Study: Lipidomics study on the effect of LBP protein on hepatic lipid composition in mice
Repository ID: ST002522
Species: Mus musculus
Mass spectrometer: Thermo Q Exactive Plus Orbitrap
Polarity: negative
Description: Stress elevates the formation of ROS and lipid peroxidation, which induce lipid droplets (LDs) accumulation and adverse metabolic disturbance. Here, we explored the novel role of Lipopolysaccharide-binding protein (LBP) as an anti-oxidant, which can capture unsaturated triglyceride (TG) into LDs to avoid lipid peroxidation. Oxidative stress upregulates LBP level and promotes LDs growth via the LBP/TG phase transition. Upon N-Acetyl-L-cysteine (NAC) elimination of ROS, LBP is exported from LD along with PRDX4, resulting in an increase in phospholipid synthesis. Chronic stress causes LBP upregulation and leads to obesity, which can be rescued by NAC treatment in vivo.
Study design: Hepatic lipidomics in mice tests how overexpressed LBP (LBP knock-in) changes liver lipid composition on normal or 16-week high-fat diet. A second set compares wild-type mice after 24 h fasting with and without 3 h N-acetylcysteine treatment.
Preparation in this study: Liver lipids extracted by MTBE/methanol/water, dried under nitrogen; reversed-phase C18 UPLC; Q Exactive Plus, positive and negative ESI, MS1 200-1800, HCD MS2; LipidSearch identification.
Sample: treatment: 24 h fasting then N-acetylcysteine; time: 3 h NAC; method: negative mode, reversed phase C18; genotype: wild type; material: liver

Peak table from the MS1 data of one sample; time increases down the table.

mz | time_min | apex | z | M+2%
761.5942 | 11.44 | 1.2e5 | 1 | -
1021.6096 | 11.44 | 7.5e4 | 1 | -
870.5636 | 11.47 | 6.3e5 | 1 | 22
481.4262 | 11.47 | 4.8e5 | 1 | -
801.6411 | 11.47 | 1.9e5 | - | -
938.5522 | 11.47 | 1.6e5 | 1 | -
910.6599 | 11.47 | 1.3e5 | - | -
890.6402 | 11.49 | 8.7e5 | 1 | -
1219.8047 | 11.49 | 5.8e5 | 1 | 26
846.5639 | 11.49 | 4.2e5 | 1 | -
624.5580 | 11.49 | 3.4e5 | - | -
808.5852 | 11.49 | 2.1e5 | 1 | -
1162.7392 | 11.49 | 1.8e5 | - | -
740.5608 | 11.49 | 1.3e5 | 1 | -
914.5513 | 11.49 | 1.1e5 | - | -
896.6361 | 11.49 | 1.1e5 | - | -
787.6095 | 11.49 | 8.6e4 | - | -
602.5296 | 11.51 | 1.0e6 | 1 | 29
629.5481 | 11.51 | 7.1e5 | 1 | -
680.5439 | 11.51 | 6.9e5 | 1 | -
869.6780 | 11.51 | 4.1e5 | 1 | 15
726.5359 | 11.51 | 3.5e5 | 1 | -
609.5582 | 11.51 | 3.4e5 | - | -
873.6738 | 11.51 | 1.3e5 | 1 | -
830.6392 | 11.51 | 1.3e5 | 1 | -
566.5514 | 11.51 | 8.8e4 | - | -
599.5291 | 11.51 | 8.1e4 | - | -
677.5453 | 11.51 | 6.5e4 | - | -
721.5785 | 11.54 | 1.8e5 | - | -
860.6005 | 11.54 | 1.6e5 | 1 | -
1193.7896 | 11.56 | 5.2e5 | 1 | 25
847.6604 | 11.56 | 2.4e5 | 1 | -
736.5658 | 11.56 | 8.2e4 | - | -
708.6153 | 11.58 | 7.8e5 | 1 | -
1178.7791 | 11.58 | 5.2e5 | 1 | 28
894.6604 | 11.58 | 4.2e5 | 1 | 16
1161.7343 | 11.58 | 2.7e5 | - | -
888.6791 | 11.58 | 2.7e5 | 1 | -
776.6029 | 11.58 | 1.7e5 | - | -
979.6365 | 11.58 | 1.3e5 | - | -
725.6062 | 11.58 | 1.3e5 | 1 | -
759.5769 | 11.58 | 9.7e4 | - | -
1163.7412 | 11.58 | 7.9e4 | - | -
1246.7651 | 11.58 | 6.5e4 | - | -
757.5442 | 11.61 | 7.8e5 | - | -
818.6273 | 11.61 | 7.7e5 | 1 | 13
698.5867 | 11.61 | 3.1e5 | 1 | 47
703.5081 | 11.61 | 2.7e5 | 1 | 39
756.5444 | 11.61 | 2.1e5 | - | -
773.5782 | 11.61 | 1.1e5 | 1 | -
730.5277 | 11.61 | 9.8e4 | 1 | -
656.5845 | 11.63 | 5.2e5 | 1 | -
1209.7314 | 11.63 | 3.8e5 | 1 | -
862.6629 | 11.63 | 3.5e5 | 1 | -
682.5997 | 11.63 | 3.3e5 | 1 | -
1103.7331 | 11.63 | 2.6e5 | 1 | 23
673.5744 | 11.63 | 2.0e5 | 1 | 17
936.6312 | 11.63 | 1.9e5 | 1 | -
646.5551 | 11.63 | 1.7e5 | 1 | 37
672.5705 | 11.63 | 1.3e5 | - | -
724.5722 | 11.63 | 1.1e5 | 1 | -
316.9478 | 11.63 | 1.1e5 | - | -
750.5869 | 11.63 | 7.4e4 | - | -
384.9352 | 11.63 | 7.3e4 | - | -
650.5743 | 11.66 | 8.7e5 | 1 | 9
695.5280 | 11.66 | 8.4e5 | 1 | -
1152.7635 | 11.66 | 5.7e5 | 1 | 25
781.5949 | 11.66 | 5.2e5 | 1 | -
872.5789 | 11.66 | 4.1e5 | 1 | 17
640.5451 | 11.66 | 3.0e5 | - | -
694.5291 | 11.66 | 1.3e5 | - | -
742.5762 | 11.66 | 1.3e5 | - | -
1277.7184 | 11.66 | 1.2e5 | 1 | -
940.5687 | 11.66 | 1.2e5 | 1 | -
638.5743 | 11.66 | 6.9e4 | - | -
960.6723 | 11.66 | 6.8e4 | - | -
663.5690 | 11.68 | 3.5e5 | - | -
578.5527 | 11.68 | 1.8e5 | - | -
718.5641 | 11.68 | 1.6e5 | 1 | -
664.5919 | 11.68 | 1.3e5 | - | -
732.5512 | 11.68 | 1.2e5 | - | -
872.6393 | 11.68 | 1.2e5 | - | -
820.5870 | 11.68 | 1.2e5 | 1 | -
658.4794 | 11.68 | 9.6e4 | - | -
842.6297 | 11.68 | 9.3e4 | - | -
738.5369 | 11.70 | 8.1e5 | 1 | -
920.6766 | 11.70 | 2.8e5 | 1 | -
714.6047 | 11.70 | 1.9e5 | - | -
248.9605 | 11.70 | 1.7e5 | - | -
704.5787 | 11.70 | 7.0e4 | - | -
452.9227 | 11.70 | 6.3e4 | - | -
702.5451 | 11.73 | 6.2e5 | 1 | -
721.5435 | 11.73 | 2.7e5 | 1 | -
934.6564 | 11.73 | 1.2e5 | - | -
720.5468 | 11.73 | 7.3e4 | - | -
654.5667 | 11.75 | 1.2e5 | 1 | -
367.9064 | 11.75 | 6.3e4 | - | -
840.6576 | 11.77 | 9.4e5 | 1 | -
708.6152 | 11.77 | 6.6e5 | 1 | 10
862.6535 | 11.77 | 4.6e5 | 1 | 44
1213.7667 | 11.77 | 4.5e5 | 1 | 24
796.5867 | 11.77 | 4.1e5 | 1 | -
940.6713 | 11.77 | 2.7e5 | 1 | -
776.6025 | 11.77 | 2.1e5 | 1 | -
908.6451 | 11.77 | 1.9e5 | - | -
725.6065 | 11.77 | 1.7e5 | - | -
889.6735 | 11.77 | 1.3e5 | 1 | -
864.5350 | 11.77 | 7.7e4 | - | -
693.5791 | 11.80 | 1.0e6 | 1 | -
744.5808 | 11.80 | 7.4e5 | - | -
791.5737 | 11.80 | 4.0e5 | - | -
822.6009 | 11.80 | 3.9e5 | 1 | 16
914.5516 | 11.80 | 3.4e5 | 1 | 15
796.5475 | 11.80 | 2.3e5 | 1 | -
715.6023 | 11.80 | 1.7e5 | 1 | -
982.5403 | 11.80 | 1.5e5 | - | -
871.6612 | 11.80 | 1.2e5 | - | -
828.5738 | 11.80 | 1.2e5 | - | -
894.5489 | 11.80 | 7.8e4 | - | -
630.5831 | 11.80 | 7.3e4 | - | -
549.5260 | 11.80 | 7.3e4 | - | -
391.2256 | 11.80 | 6.2e4 | - | -
1496.9215 | 11.82 | 4.8e5 | 1 | 37
1079.7327 | 11.82 | 4.5e5 | 1 | 28
836.6352 | 11.82 | 3.2e5 | - | -
882.6292 | 11.82 | 2.7e5 | 1 | -
640.5447 | 11.82 | 2.6e5 | - | -
766.5813 | 11.82 | 2.3e5 | 1 | -
914.6547 | 11.82 | 1.8e5 | - | -
808.5852 | 11.82 | 1.5e5 | 1 | -
928.6219 | 11.82 | 1.4e5 | - | -
838.6372 | 11.82 | 1.3e5 | 1 | -
764.5550 | 11.82 | 9.6e4 | - | -
844.6434 | 11.84 | 9.6e5 | 1 | -
698.5923 | 11.84 | 7.4e5 | 1 | -
721.5782 | 11.84 | 5.3e5 | 1 | -
718.5614 | 11.84 | 1.9e5 | - | -
993.6510 | 11.87 | 4.5e5 | 1 | -
970.7195 | 11.87 | 3.4e5 | - | -
657.5126 | 11.89 | 1.0e6 | 1 | -
1739.3457 | 11.89 | 4.1e5 | 1 | -
704.5589 | 11.89 | 4.0e5 | 1 | -
987.6335 | 11.89 | 2.2e5 | 1 | -
941.6411 | 11.89 | 2.1e5 | 1 | -
1044.6102 | 11.89 | 1.3e5 | - | -
1072.7425 | 11.89 | 1.2e5 | - | -
214.4255 | 11.91 | 1.0e6 | 2 | -
847.6470 | 11.91 | 8.1e5 | 1 | 45
858.6003 | 11.91 | 5.6e5 | - | -
214.6763 | 11.91 | 5.5e5 | - | -
874.6656 | 11.91 | 3.2e5 | 1 | -
680.5846 | 11.91 | 1.8e5 | - | -
1003.6055 | 11.91 | 1.3e5 | - | -
1005.6088 | 11.91 | 1.2e5 | - | -
656.5154 | 11.94 | 3.1e5 | - | -
945.7043 | 11.94 | 2.5e5 | - | -
311.2227 | 11.94 | 1.5e5 | - | -
680.6188 | 11.94 | 1.4e5 | - | -
1002.6016 | 11.94 | 1.0e5 | - | -
315.2541 | 11.94 | 9.3e4 | - | -
722.5137 | 11.94 | 8.9e4 | - | -
478.2939 | 11.94 | 6.4e4 | - | -
214.1444 | 11.94 | 6.4e4 | - | -
732.5470 | 11.96 | 4.7e5 | - | -
840.6573 | 11.96 | 4.3e5 | 1 | -
301.2226 | 11.96 | 2.7e5 | - | -
886.6543 | 11.96 | 2.5e5 | - | -
842.6065 | 11.96 | 2.2e5 | - | -
207.0658 | 11.96 | 9.3e4 | - | -
291.0410 | 11.96 | 8.8e4 | - | -
211.1334 | 11.96 | 7.8e4 | - | -
682.5962 | 11.96 | 7.5e4 | - | -
271.1914 | 11.96 | 7.2e4 | - | -
457.3171 | 11.96 | 7.1e4 | - | -
821.6323 | 11.98 | 7.1e5 | 1 | 28
208.1657 | 11.98 | 6.1e5 | - | -
207.9213 | 11.98 | 5.3e5 | - | -
744.5538 | 11.98 | 3.5e5 | 1 | -
495.4416 | 11.98 | 3.5e5 | 1 | -
679.5078 | 11.98 | 3.4e5 | 1 | -
610.5420 | 11.98 | 3.2e5 | - | -
208.1720 | 11.98 | 2.6e5 | - | -
706.5993 | 11.98 | 2.3e5 | - | -
937.6747 | 11.98 | 2.0e5 | - | -
309.2071 | 11.98 | 1.3e5 | - | -
1568.2569 | 11.98 | 1.2e5 | - | -
211.0972 | 11.98 | 9.2e4 | - | -
243.1599 | 11.98 | 8.2e4 | - | -
314.2418 | 11.98 | 7.6e4 | - | -
241.1807 | 11.98 | 7.3e4 | - | -
377.2727 | 11.98 | 6.5e4 | - | -
806.6061 | 12.01 | 6.4e5 | 1 | -
639.5217 | 12.01 | 6.3e5 | 1 | -
700.6094 | 12.01 | 6.2e5 | 1 | 24
790.5394 | 12.01 | 5.9e5 | 1 | -
236.1051 | 12.01 | 5.2e5 | - | -
816.5932 | 12.01 | 4.3e5 | 1 | -
221.1543 | 12.01 | 3.0e5 | - | -
738.5085 | 12.01 | 3.0e5 | 1 | -
764.5213 | 12.01 | 2.8e5 | 1 | -
582.5109 | 12.01 | 2.6e5 | 1 | -
693.4403 | 12.01 | 2.5e5 | 1 | -
848.5779 | 12.01 | 2.4e5 | 1 | -
1712.3214 | 12.01 | 1.7e5 | 1 | -
985.6975 | 12.01 | 1.4e5 | 1 | -
452.2783 | 12.01 | 1.4e5 | - | -
629.4920 | 12.01 | 1.4e5 | - | -
299.2590 | 12.01 | 1.4e5 | - | -
738.4393 | 12.01 | 1.3e5 | - | -
1686.3095 | 12.01 | 1.2e5 | 1 | -
277.1444 | 12.01 | 1.1e5 | - | -
481.3323 | 12.01 | 9.8e4 | - | -
945.6425 | 12.01 | 9.0e4 | - | -
789.6262 | 12.01 | 8.9e4 | - | -
1103.7333 | 12.03 | 8.7e5 | 1 | 34
715.5737 | 12.03 | 3.1e5 | - | -
714.5081 | 12.03 | 2.4e5 | 1 | -
740.5233 | 12.03 | 1.9e5 | - | -
311.2016 | 12.03 | 1.8e5 | - | -
792.5926 | 12.03 | 1.5e5 | - | -
710.6285 | 12.03 | 1.4e5 | - | -
788.5244 | 12.03 | 1.3e5 | - | -
341.2696 | 12.03 | 1.3e5 | - | -
480.3094 | 12.03 | 1.3e5 | - | -
961.6185 | 12.03 | 1.1e5 | - | -
473.2826 | 12.03 | 8.8e4 | - | -
1159.7162 | 12.03 | 8.6e4 | - | -
328.2364 | 12.03 | 6.9e4 | - | -
209.1179 | 12.03 | 6.8e4 | - | -
665.5368 | 12.05 | 9.0e5 | 1 | -
910.6548 | 12.05 | 5.5e5 | 1 | -
883.6925 | 12.05 | 3.3e5 | 1 | -
967.6353 | 12.05 | 3.1e5 | - | -
822.5664 | 12.05 | 2.0e5 | - | -
915.6290 | 12.05 | 1.7e5 | 1 | 34
797.4116 | 12.05 | 1.6e5 | - | -
737.5375 | 12.05 | 1.2e5 | - | -
242.1759 | 12.05 | 1.1e5 | - | -
794.4127 | 12.05 | 1.0e5 | - | -
201.0763 | 12.05 | 8.1e4 | - | -
247.1185 | 12.05 | 7.5e4 | - | -
976.5851 | 12.05 | 6.6e4 | - | -
208.0645 | 12.08 | 1.0e6 | - | -
655.5081 | 12.08 | 6.4e5 | - | -
1207.8054 | 12.08 | 4.0e5 | 1 | 28
1129.7486 | 12.08 | 3.7e5 | 1 | 33
1055.7337 | 12.08 | 2.9e5 | 1 | 45
737.5941 | 12.08 | 2.5e5 | - | -
720.4608 | 12.08 | 2.3e5 | 1 | -
764.4552 | 12.08 | 1.3e5 | 1 | -
1340.0686 | 12.08 | 1.2e5 | - | -
795.4121 | 12.08 | 1.2e5 | 1 | -
387.1145 | 12.08 | 9.4e4 | - | -
791.4133 | 12.08 | 8.4e4 | - | -
799.4141 | 12.08 | 7.4e4 | - | -
223.0972 | 12.08 | 7.3e4 | - | -
793.4120 | 12.08 | 7.1e4 | - | -
626.5735 | 12.10 | 8.6e5 | 1 | -
596.5629 | 12.10 | 2.9e5 | - | -
751.5806 | 12.10 | 2.0e5 | - | -
628.5448 | 12.10 | 2.0e5 | - | -
361.1633 | 12.10 | 1.4e5 | - | -
890.6963 | 12.10 | 1.3e5 | - | -
616.5446 | 12.10 | 1.2e5 | - | -
217.0138 | 12.10 | 1.1e5 | - | -
509.4574 | 12.10 | 9.9e4 | - | -
852.5718 | 12.10 | 9.4e4 | - | -
750.5823 | 12.10 | 9.0e4 | - | -
763.6103 | 12.12 | 1.3e5 | - | -
702.5725 | 12.12 | 1.1e5 | - | -
889.6194 | 12.12 | 7.6e4 | - | -
993.6513 | 12.14 | 3.6e5 | - | -
1048.7385 | 12.14 | 1.5e5 | 1 | -
837.6099 | 12.14 | 1.3e5 | - | -
1061.6401 | 12.14 | 1.2e5 | 1 | -
1035.6228 | 12.14 | 8.8e4 | 1 | -
983.6179 | 12.14 | 6.9e4 | - | -
912.6734 | 12.17 | 2.3e5 | - | -
764.6071 | 12.17 | 1.6e5 | - | -
686.5859 | 12.19 | 4.8e5 | 1 | 42
495.4782 | 12.19 | 3.4e5 | - | -
876.6798 | 12.19 | 2.2e5 | - | -
1166.7783 | 12.19 | 2.2e5 | 1 | -
713.6054 | 12.19 | 1.8e5 | 1 | -
689.5883 | 12.19 | 1.5e5 | - | -
333.1349 | 12.19 | 7.8e4 | - | -
735.5597 | 12.21 | 7.9e5 | 1 | -
703.6001 | 12.21 | 7.0e5 | 1 | -
670.5991 | 12.21 | 4.8e5 | 1 | -
824.5795 | 12.21 | 3.8e5 | 1 | -
316.9477 | 12.21 | 3.3e5 | - | -
248.9609 | 12.21 | 2.8e5 | - | -
719.4563 | 12.21 | 2.7e5 | - | -
706.5994 | 12.21 | 2.5e5 | - | -
681.5240 | 12.21 | 2.1e5 | - | -
814.5576 | 12.21 | 1.8e5 | - | -
1209.7320 | 12.21 | 1.5e5 | 1 | -
777.5311 | 12.21 | 1.5e5 | - | -
452.9227 | 12.21 | 1.4e5 | - | -
701.5096 | 12.21 | 1.3e5 | - | -
1246.1604 | 12.21 | 1.2e5 | - | -
367.9066 | 12.21 | 1.2e5 | - | -
378.9182 | 12.21 | 1.1e5 | - | -
788.5449 | 12.21 | 9.7e4 | - | -
339.1999 | 12.21 | 8.7e4 | - | -
309.1725 | 12.21 | 8.3e4 | - | -
325.1841 | 12.21 | 7.8e4 | - | -
1074.7537 | 12.21 | 7.6e4 | - | -
310.9309 | 12.21 | 6.9e4 | - | -
879.5951 | 12.21 | 6.9e4 | - | -
325.2172 | 12.21 | 6.5e4 | - | -
838.5581 | 12.21 | 6.4e4 | - | -
898.5782 | 12.21 | 6.1e4 | - | -
618.5832 | 12.24 | 7.7e5 | 1 | -
778.5673 | 12.24 | 7.6e5 | 1 | -
708.6153 | 12.24 | 5.4e5 | 1 | -
840.5742 | 12.24 | 5.2e5 | 1 | -
886.6551 | 12.24 | 4.5e5 | 1 | -
698.5878 | 12.24 | 1.6e5 | 1 | -
908.5614 | 12.24 | 1.4e5 | - | -
1207.7187 | 12.24 | 1.2e5 | 1 | -
1018.7396 | 12.24 | 9.6e4 | - | -
328.9035 | 12.24 | 7.7e4 | - | -
214.9973 | 12.24 | 7.0e4 | - | -
1160.7223 | 12.24 | 6.3e4 | - | -
677.5840 | 12.26 | 1.1e6 | 1 | -
798.6026 | 12.26 | 6.9e5 | 1 | -
1024.7384 | 12.26 | 4.3e5 | 1 | -
672.4949 | 12.26 | 2.7e5 | - | -
674.4915 | 12.26 | 2.4e5 | - | -
886.7487 | 12.26 | 2.0e5 | - | -
675.4929 | 12.26 | 1.8e5 | - | -
737.4907 | 12.26 | 1.6e5 | - | -
384.9353 | 12.26 | 1.5e5 | - | -
285.2070 | 12.26 | 1.3e5 | - | -
725.6080 | 12.26 | 1.2e5 | - | -
818.6079 | 12.26 | 1.1e5 | - | -
1212.7526 | 12.26 | 8.8e4 | - | -
443.3014 | 12.26 | 7.1e4 | - | -
227.0921 | 12.26 | 6.5e4 | - | -
968.6505 | 12.28 | 6.9e5 | 1 | -
893.6841 | 12.28 | 4.1e5 | - | -
1031.7356 | 12.28 | 2.3e5 | 1 | -
848.6142 | 12.28 | 2.2e5 | - | -
866.5891 | 12.28 | 8.7e4 | - | -
391.2255 | 12.28 | 6.7e4 | - | -
808.6670 | 12.31 | 5.5e5 | 1 | -
990.6483 | 12.31 | 4.4e5 | 1 | -
213.6684 | 12.31 | 2.7e5 | - | -
992.7256 | 12.31 | 1.6e5 | - | -
683.6057 | 12.31 | 1.6e5 | - | -
912.6290 | 12.31 | 1.4e5 | - | -
1079.7338 | 12.31 | 1.4e5 | - | -
213.6747 | 12.31 | 1.2e5 | - | -
1105.7483 | 12.31 | 1.2e5 | - | -
1050.7555 | 12.31 | 8.7e4 | - | -
242.9433 | 12.31 | 8.7e4 | - | -
307.0360 | 12.31 | 8.3e4 | - | -
339.2539 | 12.31 | 7.5e4 | - | -
927.6788 | 12.33 | 4.2e5 | 1 | 22
784.6135 | 12.33 | 2.7e5 | 1 | -
789.5220 | 12.33 | 2.0e5 | - | -
728.6322 | 12.33 | 1.9e5 | - | -
831.5941 | 12.33 | 1.4e5 | - | -
995.6618 | 12.33 | 1.2e5 | - | -
853.6696 | 12.33 | 1.2e5 | - | -
822.6003 | 12.35 | 5.3e5 | 1 | -
732.6160 | 12.35 | 3.8e5 | 1 | -
734.6300 | 12.35 | 3.1e5 | 1 | -
716.6004 | 12.35 | 3.0e5 | 1 | 71
938.7841 | 12.35 | 2.8e5 | 1 | -
724.5264 | 12.35 | 2.7e5 | - | -
726.5241 | 12.35 | 2.7e5 | 1 | 38
792.5919 | 12.35 | 2.3e5 | 1 | -
690.9328 | 12.35 | 1.7e5 | - | -
1163.7500 | 12.35 | 1.6e5 | - | -
910.7543 | 12.35 | 1.5e5 | - | -
776.6403 | 12.35 | 1.2e5 | 1 | -
690.2894 | 12.35 | 1.2e5 | - | -
720.6145 | 12.35 | 1.1e5 | 1 | -
207.4154 | 12.35 | 1.1e5 | - | -
741.6166 | 12.35 | 1.1e5 | - | -
787.5319 | 12.35 | 1.0e5 | - | -
207.1703 | 12.35 | 8.9e4 | - | -
806.4982 | 12.35 | 7.1e4 | - | -
344.1352 | 12.35 | 7.0e4 | - | -
229.1442 | 12.35 | 6.9e4 | - | -
782.6518 | 12.37 | 6.2e5 | 1 | -
942.6338 | 12.37 | 3.5e5 | 1 | -
964.6331 | 12.37 | 3.4e5 | 1 | -
700.6104 | 12.37 | 3.3e5 | 1 | 22
772.5119 | 12.37 | 3.0e5 | 1 | -
207.1644 | 12.37 | 2.4e5 | - | -
867.6684 | 12.37 | 2.3e5 | 1 | -
920.6756 | 12.37 | 1.9e5 | - | -
742.5746 | 12.37 | 1.2e5 | - | -
1215.7798 | 12.37 | 1.2e5 | 1 | -
923.5802 | 12.37 | 9.2e4 | - | -
790.5982 | 12.37 | 8.9e4 | - | -
726.5835 | 12.37 | 8.6e4 | - | -
